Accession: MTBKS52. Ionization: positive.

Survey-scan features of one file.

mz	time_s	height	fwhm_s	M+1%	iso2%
100.509	159	6.1e0	4	-	-
128.950	159	4.2e1	8	-	-
274.182	159	8.1e0	3	-	-
139.020	159	7.1e0	8	-	-
116.975	159	5.5e0	6	-	-
112.016	160	7.1e0	4	-	-
171.062	160	2.0e1	3	-	-
115.968	162	1.3e1	2	-	-
202.104	163	1.7e1	3	-	-
142.963	163	8.1e0	4	-	-
258.887	163	6.1e0	4	-	-
113.966	164	5.1e1	5	-	-
173.129	164	1.8e1	2	-	-
100.506	165	1.3e1	4	-	-
128.952	165	4.2e1	10	-	-
333.189	165	9.1e0	3	-	-
130.967	166	5.2e1	33	-	-
102.016	166	1.2e1	12	-	-
243.135	168	1.6e1	3	-	-
182.977	168	1.2e1	5	-	-
158.079	168	1.3e1	4	-	-
141.960	169	5.0e1	13	-	-
117.937	169	1.1e1	4	-	-
158.004	169	2.5e1	4	-	-
159.963	170	9.1e0	5	-	-
177.055	170	6.1e0	3	-	-
116.976	171	6.2e0	6	-	-
115.968	171	1.1e1	4	-	-
259.045	172	2.6e1	3	-	-
132.101	172	1.5e1	3	-	-
128.950	173	3.3e1	4	-	-
102.093	173	1.1e1	11	-	-
111.982	173	1.1e1	4	-	-
142.966	174	6.1e0	2	-	-
231.174	174	3.1e1	4	-	-
171.992	174	6.1e0	5	-	-
100.505	174	5.2e0	4	-	-
186.962	176	2.5e1	4	-	-
111.023	176	2.0e1	15	-	-
342.209	176	5.4e1	2	-	-
335.112	176	2.6e1	4	-	-
319.142	177	3.9e1	4	-	-
243.127	177	3.0e1	3	-	-
112.954	177	6.1e0	3	-	-
145.933	178	1.5e1	3	-	-
126.963	178	5.2e0	3	-	-
359.215	178	1.1e1	5	-	-
110.015	178	1.0e1	5	-	-
139.020	178	7.1e0	4	-	-
184.980	179	6.1e0	3	-	-
141.960	179	4.5e1	5	-	-
102.015	180	1.5e1	7	-	-
205.049	180	5.1e0	3	-	-
114.971	180	1.7e1	10	-	-
116.977	180	7.1e0	4	-	-
110.018	181	1.2e1	7	-	-
186.957	182	2.6e1	4	-	-
169.976	183	7.0e0	8	-	-
143.955	183	8.7e0	5	-	-
130.006	184	1.4e1	10	-	-
154.992	184	1.0e1	4	-	-
112.016	184	1.0e1	6	-	-
143.961	184	9.1e0	6	-	-
145.929	185	1.4e1	3	-	-
141.959	185	5.8e1	35	-	-
182.962	185	1.2e1	7	-	-
171.996	185	8.8e0	4	-	-
231.170	186	4.0e1	4	-	-
158.000	186	2.8e1	3	-	-
235.139	186	2.5e1	4	-	-
111.018	186	2.5e1	15	-	-
110.014	186	1.0e1	4	-	-
229.153	187	5.6e1	8	-	-
102.094	187	1.1e1	14	-	-
130.968	188	4.7e1	23	-	-
186.959	188	3.0e1	11	-	-
100.504	188	6.1e0	10	-	-
114.970	189	1.4e1	8	-	-
116.069	189	9.1e0	3	-	-
187.956	189	6.1e0	5	-	-
102.013	190	1.5e1	9	-	-
110.021	191	9.1e0	4	-	-
145.929	191	1.8e1	5	-	-
102.089	192	1.4e1	11	-	-
100.511	192	1.2e1	4	-	-
158.007	192	3.3e1	4	-	-
143.037	192	5.6e0	5	-	-
192.069	193	2.0e1	4	-	-
146.061	193	2.6e1	2	-	-
209.086	193	2.0e1	3	-	-
307.165	194	3.5e1	4	-	-
100.508	195	9.1e0	5	-	-
114.979	195	6.1e0	4	-	-
128.950	196	4.1e1	6	-	-
102.017	196	1.0e1	3	-	-
112.021	196	5.3e0	6	-	-
112.014	197	1.0e1	7	-	-
117.958	197	7.8e0	6	-	-
241.888	197	5.1e0	4	-	-
130.008	198	1.2e1	4	-	-
727.204	198	1.1e1	4	-	-
110.019	200	1.1e1	3	-	-
158.003	201	3.1e1	18	-	-
102.092	201	1.5e1	4	-	-
208.941	202	7.1e0	3	-	-
596.157	203	2.0e1	3	-	-
130.009	203	1.6e1	3	-	-
111.020	205	2.3e1	14	-	-
142.964	205	6.1e0	9	-	-
111.982	206	1.4e1	4	-	-
159.966	207	1.0e1	8	-	-
182.967	207	9.1e0	8	-	-
145.926	207	1.2e1	8	-	-
110.018	207	1.1e1	4	-	-
114.972	207	1.0e1	5	-	-
100.506	207	7.1e0	10	-	-
787.217	208	2.2e1	4	-	-
156.974	208	9.1e0	4	-	-
139.024	209	8.1e0	11	-	-
140.957	209	5.2e0	4	-	-
128.951	209	4.2e1	11	-	-
130.968	210	5.0e1	8	-	-
100.510	211	8.8e0	4	-	-
112.018	212	8.2e0	4	-	-
143.958	212	6.1e0	4	-	-
128.950	213	2.9e1	4	-	-
130.008	214	1.5e1	5	-	-
182.975	214	1.4e1	3	-	-
111.984	214	1.0e1	7	-	-
141.958	215	3.9e1	5	-	-
115.964	215	1.3e1	6	-	-
112.952	215	8.1e0	4	-	-
111.018	215	2.7e1	7	-	-
156.966	215	8.1e0	4	-	-
158.002	216	2.4e1	5	-	-
647.127	216	6.1e0	5	-	-
693.069	217	4.6e1	4	-	-
683.073	217	9.1e0	3	-	-
603.120	218	3.1e1	3	-	-
438.195	218	2.1e1	4	-	-
130.158	218	1.2e1	4	-	-
130.965	219	4.3e1	5	-	-
115.965	219	1.0e1	8	-	-
177.052	220	5.5e1	3	-	-
130.011	221	1.4e1	9	-	-
452.168	221	2.1e1	3	-	-
263.137	222	1.2e1	3	-	-
112.011	222	1.2e1	4	-	-
186.957	225	3.7e1	2	-	-
139.972	225	6.1e0	5	-	-
130.966	225	4.4e1	3	-	-
420.235	225	9.1e0	4	-	-
110.018	227	1.4e1	7	-	-
603.123	228	5.6e1	7	-	-
680.063	228	5.6e1	6	-	-
635.061	228	4.9e1	5	-	-
1795.308	228	3.6e1	3	-	-
318.030	228	2.2e1	7	-	-
1164.269	228	1.5e1	3	-	-
339.539	228	1.1e1	2	-	-
675.076	229	1.9e1	4	-	-
598.141	229	1.8e1	5	-	-
318.199	229	1.5e1	5	-	-
461.111	229	1.4e1	7	-	-
1247.165	229	1.0e1	5	-	-
633.563	229	6.1e0	6	-	-
924.117	229	1.5e1	4	-	-
100.510	229	9.1e0	3	-	-
926.103	229	8.1e0	3	-	-
727.192	231	3.0e1	5	-	-
102.012	231	1.7e1	5	-	-
110.021	231	1.1e1	8	-	-
318.037	232	2.3e1	3	-	-
339.045	232	1.7e1	4	-	-
102.017	232	1.4e1	12	-	-
145.925	232	9.1e0	5	-	-
302.206	232	1.6e1	4	-	-
112.960	232	9.1e0	6	-	-
186.962	233	2.3e1	5	-	-
111.980	233	1.4e1	6	-	-
159.963	233	9.1e0	4	-	-
587.139	234	3.7e1	3	-	-
151.109	234	1.0e1	3	-	-
158.002	235	2.5e1	7	-	-
545.031	236	2.5e1	3	-	-
333.038	236	2.3e1	4	-	-
115.963	236	8.7e0	5	-	-
447.084	237	1.4e1	3	-	-
143.957	237	7.1e0	3	-	-
171.995	237	1.3e1	8	-	-
186.957	238	2.9e1	9	-	-
787.210	238	2.1e1	3	-	-
114.972	238	1.2e1	5	-	-
640.763	238	6.8e0	3	-	-
115.966	240	1.2e1	3	-	-
582.161	240	2.1e1	4	-	-
110.017	240	1.1e1	4	-	-
209.151	241	1.9e1	4	-	-
143.958	241	7.1e0	6	-	-
130.965	242	4.3e1	11	-	-
207.137	242	2.1e1	3	-	-
112.016	242	1.3e1	9	-	-
112.955	242	1.0e1	3	-	-
141.959	242	4.0e1	16	-	-
653.307	242	3.4e1	3	-	-
130.005	242	1.1e1	2	-	-
139.026	243	7.1e0	2	-	-
311.046	244	6.1e0	5	-	-
591.597	244	4.4e1	3	-	-
569.784	244	2.0e1	5	-	-
592.101	245	5.7e1	3	55	-
665.078	245	5.6e1	3	-	-
310.038	245	2.6e1	3	-	-
570.856	245	1.1e1	2	-	-
727.206	245	5.3e1	3	-	-
549.137	245	2.0e1	3	-	-
528.047	245	8.1e0	5	-	-
728.196	246	1.1e1	4	-	-
961.128	246	9.1e0	4	-	-
304.164	247	1.8e1	2	-	-
342.059	247	1.7e1	3	-	-
595.168	248	1.9e1	4	-	-
481.103	248	1.5e1	4	-	-
431.092	249	1.6e1	4	-	-
145.929	249	1.7e1	5	-	-
619.071	250	3.4e1	3	-	-
771.174	250	3.2e1	4	-	-
957.121	250	6.1e0	5	-	-
141.961	251	4.2e1	8	-	-
664.055	251	3.9e1	3	-	-
567.357	251	1.9e1	4	-	-
667.089	251	1.5e1	6	-	-
102.086	252	9.3e0	10	-	-
452.057	252	8.1e0	3	-	-
181.051	252	4.2e1	4	-	-
593.130	252	2.1e1	3	-	-
102.092	253	1.4e1	8	-	-
484.224	253	1.1e1	3	-	-
159.100	253	2.2e1	3	-	-
112.014	253	1.3e1	9	-	-
130.011	253	9.1e0	4	-	-
171.990	253	7.4e0	6	-	-
149.951	254	7.8e0	5	-	-
186.956	254	2.7e1	10	-	-
177.055	254	1.1e1	4	-	-
110.013	254	9.3e0	6	-	-
143.035	254	7.1e0	3	-	-
128.952	255	5.7e1	32	-	-
114.970	256	1.0e1	10	-	-
142.969	256	9.1e0	5	-	-
116.973	256	6.1e0	4	-	-
625.156	257	7.1e0	4	-	-
102.015	257	1.8e1	3	-	-
145.927	257	8.1e0	5	-	-
597.867	258	2.6e1	6	-	-
633.101	258	1.7e1	2	-	-
143.964	258	9.1e0	8	-	-
111.985	258	1.4e1	5	-	-
112.017	259	1.3e1	11	-	-
115.963	260	1.2e1	8	-	-
110.018	260	1.4e1	15	-	-
139.020	260	1.1e1	4	-	-
593.144	261	2.1e1	6	43	-
581.146	261	1.2e1	7	-	-
158.004	263	3.1e1	18	-	-
100.506	263	1.2e1	7	-	-
197.082	264	4.0e1	3	-	-
112.961	264	9.1e0	4	-	-
397.081	264	6.1e0	3	-	-
771.208	265	2.8e1	3	-	-
801.170	266	4.6e1	4	-	-
809.175	266	3.5e1	3	-	-
785.182	266	3.2e1	3	-	-
421.054	266	3.2e1	4	-	-
177.049	266	2.2e1	6	-	-
1302.237	266	2.2e1	3	-	-
373.240	266	2.1e1	3	-	-
102.011	266	1.8e1	3	-	-
182.984	268	1.0e1	4	-	-
581.156	268	1.4e1	3	-	-
114.972	269	1.2e1	4	-	-
929.169	269	1.1e1	3	-	-
143.031	269	6.1e0	4	-	-
128.950	269	4.6e1	6	-	-
737.056	269	1.4e1	5	-	-
186.957	270	3.7e1	13	-	-
100.509	270	1.0e1	3	-	-
169.980	270	1.0e1	7	-	-
130.005	271	1.8e1	6	-	-
112.015	271	1.5e1	12	-	-
145.928	271	9.8e0	4	-	-
801.206	271	4.4e1	4	-	-
611.145	271	2.3e1	3	-	-
626.160	272	2.0e1	3	-	-
627.175	272	1.0e1	3	-	-
141.959	273	4.4e1	30	-	-
102.088	273	1.1e1	12	-	-
171.990	274	1.2e1	7	-	-
339.086	274	6.1e0	4	-	-
102.092	274	1.2e1	6	-	-
114.968	275	1.1e1	11	-	-
172.001	275	7.1e0	6	-	-
154.994	276	1.4e1	5	-	-
111.513	277	6.1e0	5	-	-
128.952	278	4.8e1	9	-	-
347.161	278	3.6e1	4	-	-
582.149	278	2.7e1	3	41	-
611.153	279	2.4e1	3	-	-
102.016	279	1.4e1	5	-	-
158.002	280	3.3e1	10	-	-
323.124	280	2.1e1	2	-	-
143.961	281	9.1e0	3	-	-
139.031	281	6.1e0	4	-	-
130.006	281	1.4e1	6	-	-
115.964	281	1.3e1	4	-	-
169.976	281	1.3e1	4	-	-
143.035	281	7.7e0	6	-	-
577.155	282	2.2e1	6	-	-
113.964	283	5.7e1	29	-	-
100.506	283	1.0e1	17	-	-
159.964	283	1.4e1	4	-	-
115.967	284	1.0e1	3	-	-
157.999	284	3.5e1	4	-	-
130.967	285	5.8e1	36	-	-
448.097	285	5.2e1	3	-	-
128.950	285	3.7e1	8	-	-
831.221	285	1.9e1	3	-	-
287.055	285	3.4e1	4	-	-
130.011	285	1.4e1	3	-	-
331.092	285	5.6e0	3	-	-
655.187	286	3.4e1	3	-	-
139.019	286	8.1e0	5	-	-
481.110	286	2.2e1	2	-	-
344.253	286	2.0e1	2	-	-
145.928	287	1.3e1	4	-	-
102.089	287	1.1e1	3	-	-
139.963	287	6.9e0	3	-	-
143.042	287	1.1e1	2	-	-
185.001	288	5.1e0	4	-	-
111.018	289	4.7e1	38	-	-
595.163	289	3.5e1	6	-	-
111.984	289	2.0e1	5	-	-
595.151	289	3.9e1	8	-	-
563.244	289	6.1e0	4	-	-
154.992	290	6.1e0	4	-	-
157.998	291	2.4e1	4	-	-
1656.327	291	1.9e1	4	-	-
757.178	291	1.0e1	4	-	-
139.986	291	7.1e0	3	-	-
420.085	291	9.1e0	3	-	-
833.195	292	4.2e1	4	-	-
800.208	292	3.4e1	2	-	-
827.664	292	3.1e1	3	-	-
110.018	292	1.1e1	14	-	-
332.087	293	3.6e1	2	-	-
814.171	293	1.3e1	4	-	-
100.510	293	9.9e0	3	-	-
143.043	293	8.1e0	3	-	-
1541.377	293	6.1e0	3	-	-
413.056	294	2.0e1	4	-	-
143.038	294	9.1e0	3	-	-
509.130	295	2.2e1	3	-	-
145.928	295	8.1e0	6	-	-
347.074	296	3.7e1	4	-	-
115.965	296	1.4e1	6	-	-
155.000	296	1.6e1	5	-	-
624.263	296	7.1e0	5	-	-
111.979	297	1.5e1	8	-	-
100.506	297	9.9e0	4	-	-
158.002	297	2.8e1	6	-	-
241.881	297	6.1e0	9	-	-
111.983	298	2.4e1	32	-	-
169.983	299	1.1e1	4	-	-
100.510	299	8.1e0	4	-	-
595.156	299	4.4e1	4	-	-
143.951	300	1.6e1	3	-	-
145.929	300	1.0e1	2	-	-
139.988	301	8.1e0	3	-	-
577.156	301	3.4e1	5	-	-
128.952	302	4.7e1	23	-	-
331.076	302	9.1e0	4	-	-
112.013	302	1.5e1	7	-	-
671.168	303	2.9e1	4	-	-
493.129	303	2.3e1	4	-	-
738.093	303	2.3e1	3	-	-
110.017	303	1.6e1	3	-	-
112.017	304	1.8e1	15	-	-
102.094	305	1.1e1	6	-	-
115.964	306	1.3e1	4	-	-
114.974	306	1.0e1	4	-	-
160.972	306	6.1e0	5	-	-
137.987	306	6.1e0	7	-	-
102.010	307	1.6e1	4	-	-
117.957	307	1.4e1	5	-	-
201.011	307	5.1e0	6	-	-
741.194	308	4.0e1	4	48	-
552.255	308	1.6e1	6	-	-
317.030	309	5.5e1	4	-	-
787.188	309	4.5e1	3	-	-
133.101	309	2.7e1	3	-	-
